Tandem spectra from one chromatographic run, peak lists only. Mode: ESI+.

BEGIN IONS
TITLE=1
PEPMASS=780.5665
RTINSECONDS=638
117.090 100
157.121 52
159.137 25
175.132 84
186.125 54
215.147 19
233.174 45
273.179 22
273.205 18
291.212 17
337.106 19
389.248 18
409.260 20
438.284 27
447.303 21
467.305 22
543.381 16
554.367 19
563.385 21
564.382 18
621.408 23
622.417 19
679.463 26
737.499 43
738.502 19
777.577 16
778.618 19
780.577 16
END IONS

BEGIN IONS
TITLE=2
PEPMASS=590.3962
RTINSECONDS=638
115.075 11
117.090 18
149.058 10
175.130 21
226.949 8
233.172 11
234.176 9
291.215 11
297.244 9
307.185 19
331.208 16
351.218 16
371.229 11
389.249 28
390.258 13
409.261 12
438.303 12
447.292 42
448.288 19
467.316 13
468.329 10
503.312 10
505.332 39
524.347 9
563.368 25
587.548 36
588.546 15
590.394 100
END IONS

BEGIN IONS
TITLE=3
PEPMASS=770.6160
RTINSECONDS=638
82.060 3
101.101 3
135.090 3
135.119 4
147.130 3
152.116 3
157.121 4
173.130 3
175.136 7
178.167 3
207.216 3
211.139 3
242.233 4
283.261 5
284.263 6
285.257 4
286.262 3
309.280 3
337.119 3
371.225 4
462.366 3
531.407 3
534.590 3
590.543 3
699.586 3
735.331 3
767.595 3
770.618 100
END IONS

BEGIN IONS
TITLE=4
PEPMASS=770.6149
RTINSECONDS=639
107.081 4
158.967 4
175.130 4
184.071 4
199.197 4
233.174 4
283.265 8
284.263 8
285.267 10
299.166 4
307.190 4
393.123 4
406.318 4
413.373 5
423.396 4
470.407 4
489.306 4
514.323 4
726.168 4
737.490 6
766.648 6
767.539 6
767.587 6
767.656 9
768.526 5
768.588 4
768.640 5
770.617 100
END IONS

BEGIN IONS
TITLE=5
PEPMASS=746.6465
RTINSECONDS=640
117.068 3
133.083 3
184.074 6
190.128 3
227.124 7
245.221 3
293.214 3
298.280 4
309.275 100
310.281 19
311.294 16
312.305 5
321.208 3
333.216 3
337.108 3
351.218 3
397.213 4
398.217 6
398.379 3
505.387 3
539.431 5
552.304 3
561.381 3
675.425 3
678.597 6
743.553 6
744.566 3
746.640 6
END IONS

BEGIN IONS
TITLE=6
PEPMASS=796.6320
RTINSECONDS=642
89.059 7
110.075 9
124.080 9
131.074 8
133.111 8
138.142 7
147.082 7
167.101 8
183.097 10
213.158 8
219.141 7
227.126 10
249.146 7
293.220 7
309.279 14
311.283 12
337.096 11
369.275 6
411.367 8
515.349 7
657.433 9
729.486 7
730.549 6
763.560 9
793.520 9
793.592 20
794.583 8
796.634 100
END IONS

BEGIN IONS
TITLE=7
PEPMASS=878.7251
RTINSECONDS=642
108.087 3
115.073 5
117.091 4
125.133 3
177.109 3
183.207 3
186.122 3
226.952 3
233.175 4
235.139 3
291.269 3
302.203 3
309.277 51
310.283 11
335.302 4
353.309 3
421.406 3
563.417 4
753.498 3
873.582 3
874.097 18
874.600 100
875.108 66
875.206 3
875.607 26
875.692 5
876.101 10
878.729 27
END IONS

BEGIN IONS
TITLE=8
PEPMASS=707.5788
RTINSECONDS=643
93.071 6
120.967 5
151.114 9
175.111 5
199.093 6
245.188 5
283.260 6
287.220 7
309.277 12
310.277 11
311.288 22
311.338 6
313.204 5
337.098 9
343.206 8
365.135 100
366.136 19
401.280 6
413.346 6
420.234 8
423.285 5
428.259 8
571.428 10
572.440 6
705.487 15
705.526 14
705.604 6
707.577 70
END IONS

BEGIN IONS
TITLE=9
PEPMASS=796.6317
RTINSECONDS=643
109.104 7
144.085 7
199.169 5
207.129 5
215.160 5
229.193 8
237.147 6
262.252 11
280.263 6
309.273 7
310.282 23
311.290 17
312.301 8
333.153 5
343.202 6
347.304 6
445.284 6
483.328 7
509.271 6
515.420 6
583.565 6
607.426 5
631.454 5
757.955 6
793.577 12
793.685 6
794.627 12
796.629 100
END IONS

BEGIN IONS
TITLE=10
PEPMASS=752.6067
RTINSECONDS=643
95.050 6
123.080 5
135.079 7
179.155 6
193.138 5
243.208 5
251.150 6
263.253 7
285.180 6
291.205 5
303.184 5
308.198 5
309.283 9
310.286 6
311.300 12
350.297 5
427.319 6
496.373 6
498.379 5
525.373 5
620.471 5
687.472 5
749.503 19
749.595 17
749.845 6
750.525 7
750.578 11
752.608 100
END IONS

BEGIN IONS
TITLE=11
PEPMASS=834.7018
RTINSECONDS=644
101.060 4
113.130 2
133.083 3
147.011 3
177.112 5
209.117 2
226.948 5
257.192 2
268.067 2
283.259 2
291.268 4
309.277 100
310.280 22
311.283 3
345.201 3
359.269 2
433.264 4
445.278 2
523.384 3
634.552 2
652.591 6
653.598 3
818.687 2
831.580 6
831.641 3
831.712 5
832.598 4
834.703 16
END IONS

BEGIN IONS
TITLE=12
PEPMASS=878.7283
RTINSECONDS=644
85.106 5
115.077 7
127.147 6
133.087 6
175.128 7
212.129 4
244.164 4
291.161 5
309.278 100
310.285 19
311.307 6
353.299 6
365.136 5
447.292 4
466.233 4
561.417 10
698.620 6
791.645 4
808.597 6
873.583 5
874.097 38
874.604 91
875.106 67
875.597 11
875.763 5
876.112 6
876.640 5
878.722 33
END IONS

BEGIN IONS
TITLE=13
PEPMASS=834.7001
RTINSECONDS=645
126.117 3
133.067 3
133.153 4
153.091 3
165.054 3
211.171 3
221.134 4
255.157 3
308.825 3
309.278 100
310.283 32
311.289 5
337.000 3
353.304 4
525.349 5
547.419 3
548.405 3
581.438 3
634.576 5
652.560 3
653.581 4
770.588 4
784.205 3
830.644 4
831.602 8
832.606 4
832.677 3
834.698 22
END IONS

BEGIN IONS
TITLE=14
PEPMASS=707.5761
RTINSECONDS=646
79.065 5
109.058 4
117.060 5
119.084 5
145.098 4
173.085 5
217.148 4
262.138 4
295.140 4
309.274 10
310.292 5
311.290 26
312.302 8
325.188 4
325.268 7
357.206 5
365.135 100
366.137 22
396.367 6
397.375 5
406.385 5
411.358 7
669.454 4
687.613 5
704.505 4
705.490 16
705.632 6
707.577 62
END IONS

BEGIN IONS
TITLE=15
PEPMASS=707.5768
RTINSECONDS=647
103.073 5
211.138 4
215.107 4
226.954 7
261.205 4
283.262 4
309.277 6
310.284 10
311.292 26
312.297 9
335.217 5
337.109 4
340.193 4
365.136 88
366.139 24
367.145 5
385.197 4
411.358 4
420.296 4
451.289 4
465.366 5
499.379 4
591.418 7
704.404 4
704.513 5
705.503 22
705.554 11
707.575 100
END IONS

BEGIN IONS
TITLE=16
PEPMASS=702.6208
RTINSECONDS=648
157.084 4
221.138 4
226.952 4
227.130 4
252.270 5
261.070 4
262.256 4
264.266 15
299.060 4
309.277 100
310.282 21
311.253 6
311.293 22
317.172 4
323.261 4
337.108 4
365.139 4
387.244 7
389.240 6
417.218 12
419.245 4
421.327 4
543.392 4
545.409 4
631.434 5
699.462 10
699.536 6
700.467 6
END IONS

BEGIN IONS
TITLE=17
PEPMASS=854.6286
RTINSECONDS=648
101.095 11
109.105 6
115.075 6
117.089 11
133.085 7
173.120 8
175.134 10
261.169 7
283.262 26
291.199 6
291.220 7
308.246 7
309.274 8
311.224 8
345.225 9
375.207 7
394.360 7
461.301 6
626.871 6
685.567 6
694.615 8
835.155 6
850.693 7
851.709 16
852.068 8
852.614 21
852.714 45
854.635 100
END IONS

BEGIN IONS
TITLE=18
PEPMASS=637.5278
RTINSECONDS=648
109.100 29
139.117 24
147.079 22
149.060 25
165.091 36
167.099 28
171.111 22
175.108 23
183.109 29
199.167 51
275.107 22
275.165 22
283.268 43
285.260 29
325.195 100
337.105 50
338.118 29
343.222 23
354.287 23
381.311 24
505.385 24
569.406 26
617.447 28
618.455 28
623.506 22
634.528 28
634.573 30
635.488 99
END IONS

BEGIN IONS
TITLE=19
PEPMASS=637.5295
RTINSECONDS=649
123.079 6
133.099 7
137.126 6
159.968 9
177.128 5
183.101 10
199.169 9
199.213 5
229.163 6
243.144 7
285.221 5
293.170 8
304.311 5
315.279 5
325.195 17
336.276 5
337.101 6
339.283 6
343.220 13
423.377 10
424.368 9
532.404 5
571.439 7
621.443 5
634.482 11
634.518 6
635.482 21
637.538 100
END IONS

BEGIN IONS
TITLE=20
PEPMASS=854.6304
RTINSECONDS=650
101.100 7
171.139 7
175.128 9
200.120 6
206.135 7
234.195 6
245.218 9
251.139 7
271.262 10
283.263 64
284.262 12
293.211 7
307.260 19
309.277 10
310.280 11
337.109 9
380.232 7
394.333 6
432.084 7
438.282 6
451.394 7
469.333 6
543.393 6
780.479 6
783.564 7
852.632 18
852.711 10
854.634 100
END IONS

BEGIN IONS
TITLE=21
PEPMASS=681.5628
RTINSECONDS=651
127.071 2
144.150 2
175.145 2
199.160 2
217.167 2
243.100 3
267.115 4
283.258 3
284.266 7
285.269 4
311.217 2
329.203 2
337.104 23
338.107 4
355.070 2
365.135 63
366.137 19
369.238 2
400.221 2
401.226 4
437.321 2
519.387 2
607.377 2
615.481 2
678.483 2
679.525 4
679.594 2
681.564 100
END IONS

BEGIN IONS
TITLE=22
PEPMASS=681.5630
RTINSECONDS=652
153.092 2
155.106 2
175.112 2
184.103 2
185.152 1
221.168 1
227.150 2
235.168 1
245.189 3
283.259 2
284.265 5
285.269 2
337.104 19
338.108 5
353.271 2
365.135 54
366.137 15
367.143 2
369.237 2
399.214 2
401.221 2
429.313 2
511.273 1
646.446 2
678.542 2
679.447 2
679.549 5
681.564 100
END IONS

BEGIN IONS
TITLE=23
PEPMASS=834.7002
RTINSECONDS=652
141.163 4
229.159 5
265.180 5
278.253 6
280.265 4
283.176 5
309.277 100
310.285 19
311.291 9
315.286 4
351.754 4
365.132 5
371.226 6
393.354 4
547.408 6
549.424 5
651.433 4
652.579 6
669.461 4
764.566 51
765.567 42
766.577 16
767.405 4
831.555 5
831.594 6
832.609 6
832.651 5
834.707 31
END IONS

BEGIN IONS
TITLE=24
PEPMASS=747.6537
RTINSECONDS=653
97.101 2
109.102 2
121.103 2
135.121 2
157.103 2
166.914 2
169.127 2
184.075 2
262.255 7
263.252 4
264.258 4
283.270 3
291.273 3
309.278 100
310.283 21
311.289 10
312.293 5
314.295 2
347.176 3
353.299 3
354.305 3
397.389 3
612.456 2
726.828 2
744.537 2
744.590 2
745.527 9
747.654 5
END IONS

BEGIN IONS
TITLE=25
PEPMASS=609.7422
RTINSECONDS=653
117.092 19
157.122 22
183.102 14
210.115 16
233.178 28
307.265 14
313.197 13
331.207 45
332.210 15
337.106 14
380.242 20
380.741 14
389.248 48
409.271 20
438.283 15
445.272 17
447.290 48
487.324 13
496.328 18
496.830 14
505.339 26
525.351 15
563.368 23
564.380 15
573.378 14
607.459 71
607.531 20
609.744 100
END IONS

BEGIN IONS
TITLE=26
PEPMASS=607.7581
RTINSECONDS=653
115.077 19
117.092 33
137.106 14
157.123 31
175.133 68
186.122 35
233.169 17
291.212 15
292.223 15
313.199 25
331.206 32
337.112 16
351.233 23
387.229 20
389.249 57
390.252 20
409.275 23
438.284 31
445.277 40
447.288 71
448.293 32
503.315 46
505.328 100
563.374 35
604.443 21
604.473 23
605.429 29
605.488 25
END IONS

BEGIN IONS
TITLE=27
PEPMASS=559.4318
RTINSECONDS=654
108.999 2
109.098 3
123.114 2
137.103 2
149.096 3
161.099 2
199.173 3
209.115 3
237.171 2
246.190 2
247.243 2
251.119 3
261.142 9
273.142 3
275.160 100
276.164 19
280.232 2
315.208 2
317.311 2
346.273 2
397.334 2
411.362 4
487.340 2
492.437 2
557.403 2
557.451 2
557.521 2
559.429 10
END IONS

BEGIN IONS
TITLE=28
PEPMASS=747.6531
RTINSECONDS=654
114.134 2
121.102 2
125.159 2
135.118 2
177.113 2
183.210 2
251.256 2
262.251 2
263.266 3
273.248 2
283.180 2
309.276 100
310.278 20
311.291 13
312.292 6
323.258 1
366.140 1
409.306 2
441.351 2
465.383 3
466.337 2
469.357 2
547.422 3
678.594 3
726.498 2
743.465 2
744.491 2
745.522 6
END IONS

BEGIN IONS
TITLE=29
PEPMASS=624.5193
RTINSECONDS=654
99.046 6
111.085 6
121.062 6
153.088 14
167.105 5
167.187 8
184.116 5
195.100 20
213.112 14
233.107 5
233.184 5
239.090 5
277.179 7
283.272 6
311.306 6
317.170 8
337.073 5
337.112 7
341.170 5
343.226 6
355.075 7
367.358 8
371.243 5
399.308 7
452.331 6
621.451 51
622.453 100
624.511 8
END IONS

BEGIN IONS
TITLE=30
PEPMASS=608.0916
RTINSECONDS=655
115.075 30
117.090 75
175.129 46
186.125 21
209.115 13
233.174 40
244.160 14
273.162 16
291.221 13
313.197 21
331.205 37
387.236 14
389.249 48
409.267 22
409.764 21
438.286 18
445.274 13
447.294 100
448.303 17
467.306 13
496.327 15
503.325 14
505.331 48
506.338 25
545.370 17
563.374 33
605.471 22
606.486 15
END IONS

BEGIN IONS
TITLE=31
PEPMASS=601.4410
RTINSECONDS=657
107.047 2
121.100 3
149.130 3
157.104 4
161.135 2
163.150 3
175.133 5
177.194 2
209.112 3
315.159 7
317.171 100
318.174 20
319.186 24
320.189 7
321.240 2
365.138 8
389.250 5
393.355 3
409.767 3
411.359 85
412.364 38
413.364 6
447.287 8
505.325 4
563.374 6
599.426 5
599.477 4
601.444 38
END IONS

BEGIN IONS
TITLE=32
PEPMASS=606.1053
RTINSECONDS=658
115.074 45
117.090 79
157.122 20
175.131 67
186.122 28
215.141 23
215.164 34
233.172 66
273.179 26
319.186 33
331.212 34
365.135 33
367.269 19
380.245 25
389.251 79
390.257 22
445.276 24
447.292 74
448.304 21
487.324 30
503.316 22
505.333 100
506.345 20
524.332 19
561.359 25
563.377 53
603.456 55
604.456 36
END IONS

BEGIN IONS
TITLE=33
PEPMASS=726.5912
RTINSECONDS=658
117.091 6
233.175 3
283.261 4
284.264 4
285.269 5
380.250 4
389.254 6
409.274 4
413.256 3
438.286 7
447.286 8
448.300 4
467.305 4
496.331 5
496.825 4
505.335 6
525.351 3
544.503 4
554.366 7
554.862 4
621.416 3
642.438 3
679.452 4
680.448 3
723.565 17
724.508 4
724.570 8
726.591 100
END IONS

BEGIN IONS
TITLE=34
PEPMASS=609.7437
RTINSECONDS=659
117.091 23
157.120 15
175.134 18
186.122 13
233.174 22
234.176 10
244.166 13
291.217 9
313.197 12
331.203 11
380.243 13
389.249 40
390.265 10
409.264 15
409.763 8
429.282 8
438.288 8
447.286 37
448.296 14
467.306 13
496.324 8
503.323 9
505.332 42
506.337 19
563.371 20
564.381 10
607.487 18
609.742 100
END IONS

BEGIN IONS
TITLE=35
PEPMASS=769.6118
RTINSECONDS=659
104.106 4
123.050 4
133.087 3
137.113 5
141.092 3
167.098 4
195.098 4
234.175 3
239.146 3
239.195 5
271.207 4
283.263 22
284.262 18
337.101 9
402.313 3
485.246 5
487.301 4
585.475 4
629.481 4
630.452 5
662.476 4
701.466 3
703.486 3
744.839 4
765.564 25
766.577 23
767.586 43
769.618 100
END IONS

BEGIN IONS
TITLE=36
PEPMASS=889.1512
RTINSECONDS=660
115.073 13
117.091 46
157.123 16
159.136 14
175.132 100
206.138 13
233.175 42
244.167 16
273.186 26
283.265 27
291.216 22
349.258 31
389.253 22
407.296 12
465.337 17
505.348 20
541.397 18
545.416 22
557.411 13
679.455 12
764.558 12
849.631 14
853.575 14
885.632 28
885.711 28
886.625 21
886.700 15
887.611 39
END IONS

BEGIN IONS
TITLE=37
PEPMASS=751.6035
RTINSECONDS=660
113.131 2
126.094 1
127.145 1
147.060 1
163.079 2
177.115 1
227.200 12
228.207 2
233.196 2
261.161 1
309.277 9
310.280 7
311.288 12
312.297 2
351.210 2
401.349 1
411.354 2
437.296 2
465.343 1
471.329 1
548.433 2
747.604 1
747.636 1
748.429 1
748.656 2
749.543 1
749.602 3
751.602 100
END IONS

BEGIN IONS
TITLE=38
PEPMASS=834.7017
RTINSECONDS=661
96.089 2
133.081 3
177.115 3
183.208 4
215.146 2
251.126 2
283.176 2
307.262 2
309.278 100
310.277 19
311.281 5
315.287 2
364.286 2
629.477 2
634.578 4
652.578 3
758.533 2
764.561 27
765.565 17
766.569 3
767.555 2
830.535 2
831.568 3
831.669 7
832.574 2
832.626 3
832.672 5
834.703 14
END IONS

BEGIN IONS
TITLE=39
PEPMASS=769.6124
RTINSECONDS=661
161.150 4
233.074 4
233.173 6
255.196 4
255.222 4
269.060 5
283.261 24
284.265 11
284.309 4
285.267 5
286.008 3
291.212 5
329.292 3
349.165 3
353.227 4
370.228 4
445.291 3
464.731 3
485.298 5
630.464 13
643.441 4
659.406 4
765.565 17
765.652 9
766.574 22
766.663 5
767.593 59
769.612 100
END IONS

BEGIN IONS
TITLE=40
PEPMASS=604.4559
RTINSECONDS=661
115.076 33
117.091 46
157.121 31
175.131 47
186.125 31
233.174 33
291.215 27
313.191 20
317.172 36
319.185 83
320.192 17
331.207 12
365.133 17
380.236 19
389.252 64
390.249 17
397.379 17
429.277 16
438.285 14
447.292 100
467.799 13
496.327 15
503.315 17
505.332 59
563.375 66
601.441 50
602.445 22
604.462 48
END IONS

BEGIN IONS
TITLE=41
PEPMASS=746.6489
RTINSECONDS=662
89.058 2
109.103 2
133.084 2
177.113 2
183.209 2
226.947 2
262.250 11
263.258 11
264.256 2
265.248 1
273.261 1
280.265 3
283.171 3
309.277 100
310.280 20
311.292 6
353.303 2
397.330 1
409.782 1
461.272 1
465.378 1
545.509 3
547.519 1
562.520 1
743.456 1
743.560 4
744.513 3
744.554 2
END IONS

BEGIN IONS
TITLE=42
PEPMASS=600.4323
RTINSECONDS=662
117.092 60
151.115 42
157.121 59
189.110 26
226.948 27
233.175 63
261.175 25
263.234 28
279.191 51
291.206 30
297.269 46
309.272 27
317.172 65
319.189 95
319.241 34
337.107 27
365.133 60
389.268 29
397.379 62
398.391 34
411.357 100
443.348 82
444.346 34
505.337 32
563.374 42
597.466 27
598.493 25
600.431 37
END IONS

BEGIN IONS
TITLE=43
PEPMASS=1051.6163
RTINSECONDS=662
226.962 3
233.160 2
290.874 3
294.931 4
408.025 4
423.377 3
452.776 2
453.024 9
454.035 5
455.034 2
471.184 2
527.094 4
583.157 3
604.317 3
639.249 2
640.225 3
663.360 3
731.543 3
767.399 3
825.416 3
826.443 3
858.588 2
886.582 3
957.547 3
1049.606 24
1049.694 3
1049.745 2
1051.614 100
END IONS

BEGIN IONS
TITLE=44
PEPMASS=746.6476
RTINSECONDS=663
89.060 4
107.085 1
133.086 2
177.108 2
246.223 1
262.250 10
263.251 5
281.268 1
283.173 1
300.290 1
301.290 1
309.278 100
310.279 17
311.288 8
312.306 1
337.104 2
353.305 1
545.506 2
563.519 2
724.584 1
726.562 1
743.481 1
743.545 2
743.583 3
744.514 2
744.602 2
744.836 4
746.646 6
END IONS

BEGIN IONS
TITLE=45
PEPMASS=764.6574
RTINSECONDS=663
127.151 2
135.100 2
145.100 2
151.107 2
177.112 2
183.214 2
227.235 2
233.075 2
245.226 2
263.199 3
272.258 2
283.262 100
284.266 18
285.270 3
307.260 14
308.265 3
315.299 2
327.290 2
415.339 2
466.382 2
583.480 2
629.465 3
630.448 3
747.629 2
761.517 2
761.574 2
762.585 4
764.657 12
END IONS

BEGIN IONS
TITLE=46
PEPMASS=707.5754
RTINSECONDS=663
97.066 1
137.129 2
157.100 1
175.139 1
184.075 1
223.122 1
227.201 4
228.196 2
241.216 1
255.173 1
268.259 1
277.147 1
309.278 5
310.282 9
311.294 14
312.302 3
365.134 40
366.138 8
367.139 2
373.205 2
385.242 1
419.258 1
472.342 1
640.460 1
704.502 2
704.559 2
705.516 4
707.576 100
END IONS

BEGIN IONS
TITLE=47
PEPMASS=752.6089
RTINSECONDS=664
95.087 3
112.058 3
133.082 3
177.115 4
183.116 3
219.133 4
227.112 3
227.200 42
228.205 6
283.246 3
293.175 3
309.268 3
310.285 8
311.281 9
378.325 3
394.352 3
410.259 3
411.295 3
411.367 3
414.274 3
427.273 3
466.333 4
469.306 3
615.432 3
749.544 7
749.648 3
750.621 3
752.608 100
END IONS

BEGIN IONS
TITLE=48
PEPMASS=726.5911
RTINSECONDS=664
175.134 7
233.174 5
262.252 11
283.269 8
284.261 5
285.267 5
322.196 5
351.224 5
389.250 10
397.377 5
409.263 11
430.277 6
438.281 13
438.775 6
439.282 4
447.290 9
496.321 6
496.831 6
505.337 5
525.348 5
554.380 7
563.373 4
621.417 9
622.422 7
679.459 7
723.571 21
724.582 12
726.590 100
END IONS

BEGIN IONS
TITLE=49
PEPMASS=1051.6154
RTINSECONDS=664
177.120 3
192.107 3
247.311 2
279.066 3
303.155 2
375.321 2
409.006 3
435.021 2
453.040 8
455.039 3
463.086 2
472.034 3
509.088 5
528.097 3
584.170 3
639.229 3
640.274 3
641.207 3
653.293 3
786.543 3
793.447 3
882.542 3
944.088 3
956.606 2
968.168 2
978.580 2
1049.596 33
1051.620 100
END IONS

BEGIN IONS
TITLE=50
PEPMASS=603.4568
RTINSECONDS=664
87.045 5
175.130 7
227.200 6
233.176 6
239.238 4
255.153 4
265.139 4
297.276 4
307.192 7
317.173 14
319.186 100
320.190 14
331.200 4
337.104 5
365.131 8
371.235 5
389.247 11
447.298 14
448.298 12
467.301 6
487.332 5
503.320 8
505.334 17
561.349 4
563.368 13
564.383 4
601.441 12
603.457 29
END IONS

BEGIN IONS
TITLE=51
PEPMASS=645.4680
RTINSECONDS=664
149.095 8
151.149 6
154.055 5
161.092 5
177.089 5
183.136 7
187.122 6
203.060 6
203.127 5
227.122 10
249.128 6
252.239 5
283.263 6
311.297 5
333.163 36
335.181 20
337.104 8
339.325 5
361.194 22
383.308 6
385.239 13
386.246 8
389.222 6
471.281 6
576.487 5
642.575 6
643.442 24
645.468 100
END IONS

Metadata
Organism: Homo sapiens
Acquired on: maXis
Study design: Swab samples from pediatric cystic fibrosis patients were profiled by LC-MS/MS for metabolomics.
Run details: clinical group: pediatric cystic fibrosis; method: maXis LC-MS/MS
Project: Pediatric CF samples
Keywords: Cystic fibrosis, pediatric
